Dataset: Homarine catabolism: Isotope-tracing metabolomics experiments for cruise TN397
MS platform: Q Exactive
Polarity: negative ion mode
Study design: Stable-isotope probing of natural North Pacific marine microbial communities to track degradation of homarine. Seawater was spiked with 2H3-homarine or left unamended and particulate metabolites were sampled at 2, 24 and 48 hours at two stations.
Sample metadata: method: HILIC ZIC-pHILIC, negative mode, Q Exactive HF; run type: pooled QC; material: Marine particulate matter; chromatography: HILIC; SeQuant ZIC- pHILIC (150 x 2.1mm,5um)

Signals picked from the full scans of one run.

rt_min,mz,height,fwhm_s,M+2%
19.91,109.9410,5.4e4,34,-
19.92,117.0197,1.1e5,21,-
19.92,188.9538,6.3e4,18,-
19.92,255.1000,4.2e4,12,-
19.94,182.0565,4.7e4,16,-
19.94,123.0383,4.6e4,31,-
19.94,83.9930,4.3e4,36,-
19.95,227.0576,4.2e4,16,-
20.00,85.0032,6.9e4,35,-
20.02,152.0457,2.0e5,74,-
20.02,137.0540,7.9e4,33,-
20.02,80.0242,6.8e4,26,-
20.02,68.0242,6.7e4,42,-
20.02,199.0734,6.0e4,9,-
20.02,283.2644,5.9e4,65,-
20.02,141.0660,5.1e4,42,-
20.02,153.0661,4.9e4,29,-
20.02,82.0481,4.5e4,6,-
20.02,108.0322,4.5e4,14,-
20.02,83.0320,4.4e4,18,-
20.03,61.1153,2.6e5,43,-
20.03,108.0386,1.2e5,8,-
20.03,147.0556,6.3e4,10,-
20.03,92.9588,5.5e4,21,-
20.03,93.0194,5.5e4,17,-
20.03,168.0771,4.8e4,16,-
20.05,147.0667,3.0e5,52,-
20.05,136.9391,7.9e4,8,-
20.05,172.0510,6.3e4,54,-
20.05,118.0036,5.7e4,42,-
20.05,137.0711,5.4e4,12,-
20.05,226.8756,4.8e4,12,-
20.05,118.9410,4.8e4,8,-
20.06,202.0730,1.7e5,71,-
20.06,126.0186,6.8e4,20,-
20.06,208.9496,6.7e4,42,-
20.06,121.0590,5.7e4,54,-
20.06,124.0142,5.5e4,9,-
20.06,116.0787,4.5e4,27,-
20.06,156.0406,4.3e4,7,-
20.08,61.0084,8.4e4,20,-
20.11,147.0303,8.9e4,27,-
20.13,61.0270,8.2e4,19,-
20.13,228.0697,6.5e4,84,-
20.13,272.9244,4.8e4,24,-
20.13,146.0463,4.4e4,7,-
20.14,210.0591,1.3e5,28,-
20.14,115.0291,8.6e4,16,-
20.14,188.9539,5.4e4,39,-
20.14,215.0684,4.9e4,5,-
20.14,218.0680,4.9e4,9,-
20.14,207.9529,4.9e4,19,-
20.14,203.0571,4.6e4,20,-
20.16,61.0360,1.1e5,11,-
20.16,214.0809,9.0e4,15,-
20.16,211.9118,4.3e4,8,-
20.17,95.0603,7.9e4,44,-
20.17,103.0390,6.2e4,88,-
20.17,135.0384,5.5e4,8,-
20.17,185.0462,5.3e4,10,-
20.17,125.0710,4.9e4,36,-
20.17,92.0130,4.6e4,23,-
20.17,229.0841,4.5e4,30,-
20.19,121.0397,3.4e5,9,-
20.19,69.0082,2.9e5,16,-
20.19,149.0460,2.5e5,60,-
20.19,84.0192,2.2e5,27,-
20.19,119.0240,2.1e5,9,-
20.19,144.0558,1.9e5,11,-
20.19,114.0186,1.8e5,171,-
20.19,98.0348,1.7e5,44,-
20.19,108.0556,1.6e5,10,-
20.19,172.0622,1.5e5,9,-
20.19,104.0243,1.5e5,16,-
20.19,123.0190,1.4e5,9,-
20.19,138.0300,1.4e5,50,-
20.19,94.0035,1.3e5,5,-
20.19,190.0729,1.2e5,65,-
20.19,160.0620,1.2e5,5,-
20.19,117.0198,1.1e5,23,-
20.19,184.0623,9.9e4,8,-
20.19,156.0559,7.9e4,16,-
20.19,176.0571,6.7e4,24,-
20.19,119.0353,6.7e4,32,-
20.19,149.0348,6.4e4,34,-
20.19,188.0937,5.0e4,21,-
20.19,112.0506,4.7e4,13,-
20.21,175.0619,3.0e5,17,-
20.21,125.0346,3.0e5,18,-
20.21,89.0133,2.3e5,14,-
20.21,72.0079,1.5e5,46,-
20.21,173.0826,1.4e5,34,-
20.21,120.0193,1.4e5,20,-
20.21,173.0462,1.4e5,17,-
20.21,216.0888,1.1e5,13,-
20.21,198.0781,1.1e5,21,-
20.21,179.0568,1.1e5,4,-
20.21,79.0290,1.0e5,29,-
20.21,164.0822,1.0e5,16,-
20.21,165.0775,9.6e4,23,-
